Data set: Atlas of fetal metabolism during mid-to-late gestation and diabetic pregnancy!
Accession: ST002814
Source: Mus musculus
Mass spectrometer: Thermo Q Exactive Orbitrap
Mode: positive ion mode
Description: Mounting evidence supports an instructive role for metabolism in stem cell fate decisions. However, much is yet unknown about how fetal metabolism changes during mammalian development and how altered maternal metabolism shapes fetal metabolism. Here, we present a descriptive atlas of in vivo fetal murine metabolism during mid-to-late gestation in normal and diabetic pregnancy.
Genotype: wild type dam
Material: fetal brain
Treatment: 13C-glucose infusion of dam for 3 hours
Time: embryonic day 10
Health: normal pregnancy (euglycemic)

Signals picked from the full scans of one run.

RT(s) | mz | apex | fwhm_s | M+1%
889 | 118.091 | 4.5e3 | 145 | -
889 | 113.071 | 4.5e3 | 89 | -
893 | 258.119 | 1.0e4 | 49 | -
893 | 156.990 | 4.4e3 | 60 | -
893 | 216.123 | 4.3e3 | 131 | -
893 | 196.118 | 4.3e3 | 35 | -
893 | 198.016 | 3.6e3 | 35 | -
896 | 179.027 | 9.8e3 | 191 | -
896 | 452.880 | 7.0e3 | 113 | -
896 | 331.943 | 6.0e3 | 159 | -
896 | 226.107 | 4.4e3 | 92 | -
896 | 352.971 | 4.3e3 | 71 | -
896 | 250.180 | 4.1e3 | 67 | -
896 | 421.321 | 3.8e3 | 22 | -
900 | 250.994 | 2.2e4 | 156 | -
900 | 274.993 | 2.0e4 | 153 | -
900 | 233.967 | 9.7e3 | 152 | -
900 | 325.960 | 6.4e3 | 153 | -
900 | 311.944 | 6.3e3 | 124 | -
900 | 112.076 | 4.0e3 | 53 | -
903 | 193.095 | 4.2e4 | 194 | -
903 | 251.978 | 1.6e4 | 153 | -
903 | 212.078 | 9.2e3 | 99 | -
907 | 240.048 | 6.2e3 | 159 | -
907 | 377.925 | 4.7e3 | 60 | -
907 | 313.954 | 4.1e3 | 49 | -
907 | 253.966 | 4.1e3 | 89 | -
907 | 171.054 | 4.1e3 | 56 | -
910 | 212.174 | 4.8e4 | 39 | -
910 | 239.964 | 1.1e4 | 194 | -
910 | 403.937 | 7.9e3 | 128 | -
914 | 212.014 | 5.2e4 | 67 | 7
914 | 274.056 | 1.7e4 | 211 | -
914 | 375.936 | 1.5e4 | 124 | -
914 | 221.017 | 1.4e4 | 210 | -
914 | 143.048 | 8.8e3 | 231 | -
914 | 195.974 | 7.9e3 | 201 | -
914 | 269.004 | 7.6e3 | 117 | -
914 | 240.998 | 7.3e3 | 183 | -
914 | 454.869 | 6.9e3 | 181 | -
914 | 275.978 | 5.6e3 | 106 | -
914 | 260.997 | 5.6e3 | 156 | -
914 | 419.914 | 5.1e3 | 89 | -
914 | 223.980 | 4.6e3 | 92 | -
914 | 116.002 | 4.5e3 | 156 | -
914 | 153.958 | 4.5e3 | 67 | -
914 | 179.990 | 4.2e3 | 46 | -
914 | 545.997 | 4.1e3 | 42 | -
914 | 155.981 | 3.5e3 | 25 | -
917 | 137.984 | 4.2e4 | 221 | -
917 | 212.103 | 2.9e4 | 92 | -
917 | 198.001 | 2.6e4 | 177 | -
917 | 351.936 | 2.1e4 | 124 | -
917 | 256.983 | 6.7e3 | 177 | -
917 | 259.962 | 5.6e3 | 167 | -
917 | 129.091 | 3.6e3 | 32 | -
917 | 83.061 | 3.3e3 | 18 | -
921 | 197.017 | 5.2e4 | 156 | -
921 | 247.982 | 1.0e4 | 134 | -
921 | 216.048 | 8.2e3 | 116 | -
921 | 212.121 | 6.2e3 | 35 | -
921 | 199.980 | 5.2e3 | 120 | -
921 | 237.001 | 3.9e3 | 56 | -
925 | 257.153 | 4.5e4 | 145 | -
925 | 202.068 | 1.5e4 | 137 | -
925 | 378.900 | 1.4e4 | 120 | -
925 | 161.092 | 4.4e3 | 63 | -
925 | 271.226 | 4.0e3 | 28 | -
925 | 155.990 | 3.9e3 | 56 | -
925 | 375.924 | 3.3e3 | 28 | -
928 | 122.006 | 5.1e4 | 224 | -
928 | 174.001 | 1.3e4 | 145 | -
928 | 277.957 | 8.7e3 | 149 | -
928 | 300.922 | 8.1e3 | 124 | -
928 | 124.004 | 7.2e3 | 204 | -
928 | 437.898 | 5.9e3 | 74 | -
928 | 245.019 | 5.5e3 | 138 | -
928 | 216.159 | 4.5e3 | 42 | -
928 | 158.113 | 4.4e3 | 18 | -
932 | 297.960 | 2.4e4 | 211 | -
932 | 173.017 | 1.3e4 | 131 | -
932 | 179.010 | 6.9e3 | 184 | -
932 | 304.936 | 6.8e3 | 184 | -
932 | 203.993 | 6.1e3 | 110 | -
932 | 294.025 | 5.5e3 | 145 | -
932 | 195.005 | 4.8e3 | 60 | -
932 | 143.070 | 4.2e3 | 49 | -
935 | 337.940 | 5.6e3 | 56 | -
935 | 158.218 | 5.5e3 | 42 | -
935 | 230.174 | 3.8e3 | 25 | -
939 | 273.959 | 3.5e4 | 127 | -
939 | 209.069 | 2.9e4 | 120 | -
939 | 212.125 | 2.1e4 | 18 | -
939 | 374.902 | 1.8e4 | 113 | -
939 | 418.892 | 1.6e4 | 113 | 28
939 | 120.024 | 1.0e4 | 123 | -
939 | 177.993 | 9.5e3 | 201 | -
939 | 251.054 | 5.3e3 | 105 | -
939 | 144.138 | 5.0e3 | 152 | -
939 | 135.080 | 4.7e3 | 74 | -
942 | 220.919 | 6.3e3 | 99 | -
942 | 159.162 | 5.4e3 | 39 | -
942 | 156.003 | 4.4e3 | 46 | -
946 | 239.932 | 9.0e3 | 208 | -
946 | 447.346 | 4.1e3 | 56 | -
946 | 220.177 | 3.9e3 | 46 | -
946 | 250.180 | 3.7e3 | 32 | -
949 | 296.925 | 2.0e4 | 63 | -
949 | 261.945 | 8.7e3 | 127 | -
949 | 340.028 | 5.5e3 | 134 | -
949 | 140.959 | 4.5e3 | 56 | -
949 | 240.918 | 4.3e3 | 31 | -
953 | 143.039 | 1.2e5 | 177 | -
953 | 116.082 | 2.5e4 | 41 | -
953 | 195.983 | 2.3e4 | 95 | -
953 | 340.915 | 1.8e4 | 60 | -
953 | 222.920 | 1.6e4 | 105 | -
953 | 199.996 | 1.4e4 | 98 | -
953 | 212.137 | 1.3e4 | 84 | -
953 | 274.943 | 1.1e4 | 131 | -
953 | 215.973 | 9.6e3 | 88 | -
953 | 161.999 | 8.7e3 | 84 | -
953 | 196.967 | 8.6e3 | 74 | -
953 | 198.962 | 8.1e3 | 53 | -
953 | 136.946 | 7.0e3 | 194 | -
953 | 219.989 | 6.4e3 | 159 | -
953 | 178.903 | 5.9e3 | 198 | -
953 | 438.839 | 4.8e3 | 49 | -
953 | 164.920 | 4.6e3 | 31 | -
953 | 150.027 | 3.7e3 | 21 | -
956 | 119.040 | 6.5e4 | 141 | -
956 | 142.026 | 1.1e4 | 49 | -
956 | 218.895 | 1.0e4 | 56 | -
956 | 162.070 | 9.2e3 | 155 | -
956 | 212.049 | 9.1e3 | 31 | -
956 | 384.904 | 6.7e3 | 63 | -
956 | 356.005 | 5.8e3 | 63 | -
956 | 102.013 | 5.6e3 | 105 | -
956 | 252.048 | 4.9e3 | 56 | -
956 | 258.928 | 4.8e3 | 21 | -
956 | 458.885 | 4.7e3 | 32 | -
956 | 462.857 | 4.5e3 | 24 | -
956 | 243.965 | 4.2e3 | 39 | -
956 | 154.990 | 3.7e3 | 14 | -
960 | 120.972 | 6.8e4 | 98 | 14
960 | 162.929 | 4.6e4 | 81 | -
960 | 212.063 | 3.6e4 | 31 | -
960 | 219.983 | 2.7e4 | 134 | -
960 | 136.950 | 2.1e4 | 70 | -
960 | 422.864 | 9.9e3 | 45 | -
960 | 178.968 | 6.6e3 | 70 | -
960 | 238.898 | 6.4e3 | 46 | -
960 | 222.946 | 5.9e3 | 99 | -
960 | 215.076 | 5.3e3 | 116 | -
960 | 198.097 | 4.3e3 | 74 | -
960 | 160.901 | 3.9e3 | 21 | -
963 | 203.955 | 4.0e4 | 95 | -
963 | 182.023 | 2.4e4 | 176 | -
963 | 362.897 | 1.6e4 | 31 | -
963 | 406.887 | 1.4e4 | 35 | -
963 | 262.938 | 9.1e3 | 35 | -
963 | 260.912 | 8.9e3 | 49 | -
963 | 306.928 | 6.7e3 | 49 | -
963 | 260.880 | 5.5e3 | 14 | -
963 | 188.027 | 5.3e3 | 21 | -
963 | 335.157 | 4.9e3 | 109 | -
963 | 224.941 | 4.7e3 | 21 | -
963 | 326.883 | 4.5e3 | 21 | -
967 | 186.944 | 1.3e5 | 41 | 14
967 | 202.921 | 1.0e5 | 38 | -
967 | 226.936 | 9.7e4 | 28 | 13
967 | 164.930 | 7.3e4 | 45 | -
967 | 268.893 | 5.8e4 | 28 | -
967 | 212.129 | 4.2e4 | 59 | -
967 | 218.948 | 2.7e4 | 42 | -
967 | 126.053 | 1.5e4 | 70 | -
967 | 244.902 | 1.3e4 | 31 | -
967 | 204.922 | 1.2e4 | 41 | -
967 | 328.909 | 1.0e4 | 24 | -
967 | 145.019 | 9.6e3 | 105 | -
967 | 264.933 | 8.7e3 | 24 | -
967 | 159.995 | 8.0e3 | 42 | -
967 | 310.912 | 7.6e3 | 21 | -
967 | 284.919 | 7.5e3 | 31 | -
967 | 424.022 | 7.4e3 | 24 | -
967 | 328.884 | 7.4e3 | 21 | -
967 | 140.997 | 7.3e3 | 112 | -
967 | 280.911 | 7.2e3 | 28 | -
967 | 146.925 | 6.5e3 | 31 | -
967 | 246.923 | 3.7e3 | 17 | -
970 | 292.908 | 7.6e4 | 21 | 12
970 | 166.046 | 4.3e4 | 235 | -
970 | 358.879 | 4.2e4 | 17 | -
970 | 212.086 | 3.3e4 | 49 | -
970 | 186.912 | 3.1e4 | 28 | -
970 | 226.904 | 2.8e4 | 17 | -
970 | 374.856 | 2.1e4 | 21 | -
970 | 266.896 | 1.8e4 | 14 | -
970 | 414.849 | 1.4e4 | 17 | -
970 | 144.065 | 1.3e4 | 31 | -
